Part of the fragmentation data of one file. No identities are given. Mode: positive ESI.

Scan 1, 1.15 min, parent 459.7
136.7 11
165.5 18
169.9 15
189.1 15
189.1 63
189.2 10
193.7 14
201.4 26
201.5 8
316.8 19
316.8 8
322.1 100
337.7 29
397.1 25

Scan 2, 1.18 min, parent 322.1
80.5 37
86.1 26
136.8 12
165.5 24
169.9 18
176.6 12
189.1 100
193.7 21
201.4 29
259.7 19
280.1 12
304.2 14
316.8 28
322.1 52

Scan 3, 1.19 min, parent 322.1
80.5 38
86.1 11
165.5 15
169.9 18
189.1 12
189.1 56
193.7 18
201.4 12
201.4 38
201.5 14
304.0 11
316.8 23
322.1 100
322.2 16

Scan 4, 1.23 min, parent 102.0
61.0 100
67.3 7
70.0 13
79.2 4
80.5 50
81.5 38
82.2 6
84.4 6
86.0 5
86.1 6
86.1 5
86.1 4
86.1 4
86.1 7

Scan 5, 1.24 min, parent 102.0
61.0 100
67.4 6
70.0 14
72.8 7
80.5 8
80.5 33
80.5 9
80.5 8
81.5 47
86.1 10
86.1 9
86.1 7
90.5 6
93.5 6

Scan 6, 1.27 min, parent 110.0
69.0 11
70.6 2
72.8 2
78.0 8
80.5 5
80.5 11
80.5 2
83.0 38
84.4 3
86.1 5
86.1 5
86.1 4
89.5 100
98.5 12

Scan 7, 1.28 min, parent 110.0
53.8 2
58.1 2
69.0 14
78.0 8
80.5 19
83.0 38
86.1 2
86.1 3
86.1 3
89.5 100
97.0 2
97.8 2
98.5 12
107.3 2

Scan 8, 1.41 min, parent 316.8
80.5 14
80.5 44
86.1 17
136.8 14
169.9 19
189.1 100
189.2 18
193.6 19
193.7 28
201.3 14
201.4 32
204.3 15
215.6 13
316.8 22

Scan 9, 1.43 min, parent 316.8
86.1 17
86.1 22
165.5 18
169.9 23
189.1 20
189.1 100
189.2 18
193.7 35
193.8 24
201.4 17
201.4 19
204.3 16
304.1 17
316.8 37

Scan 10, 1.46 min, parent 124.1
74.2 9
80.5 13
80.5 31
80.5 43
80.5 12
86.1 9
86.1 9
86.1 10
86.5 10
97.1 10
107.3 9
115.1 9
115.1 9
124.1 100

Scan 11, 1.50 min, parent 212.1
80.5 16
80.5 22
86.1 12
94.1 10
119.1 17
169.9 39
189.1 13
189.1 72
189.2 13
193.7 23
193.8 15
195.1 11
201.4 13
212.1 100

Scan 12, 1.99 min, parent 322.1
80.5 58
86.1 19
165.5 25
169.9 36
189.1 18
189.1 100
189.2 16
201.4 17
201.4 64
201.5 20
215.6 24
316.8 29
322.1 72
322.2 18

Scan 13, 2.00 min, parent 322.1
86.1 13
136.8 8
176.5 8
189.1 10
189.1 56
193.7 13
201.4 15
215.6 9
215.6 10
225.2 8
304.0 10
316.8 14
316.8 15
322.1 100

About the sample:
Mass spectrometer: LTQ Orbitrap Discovery (Thermo Scientific)
Sample: material: standard: a_Phenylacetyl-L-glutamine; run type: standard
Dataset: MetaboLights MTBLS20 - GNPS Annotation of the human adult urinary metabolome and metabolite identification using ultra high performance liquid chromatography coupled to a LTQ-Orbitrap mass spectrometer
Tags: Homo sapiens
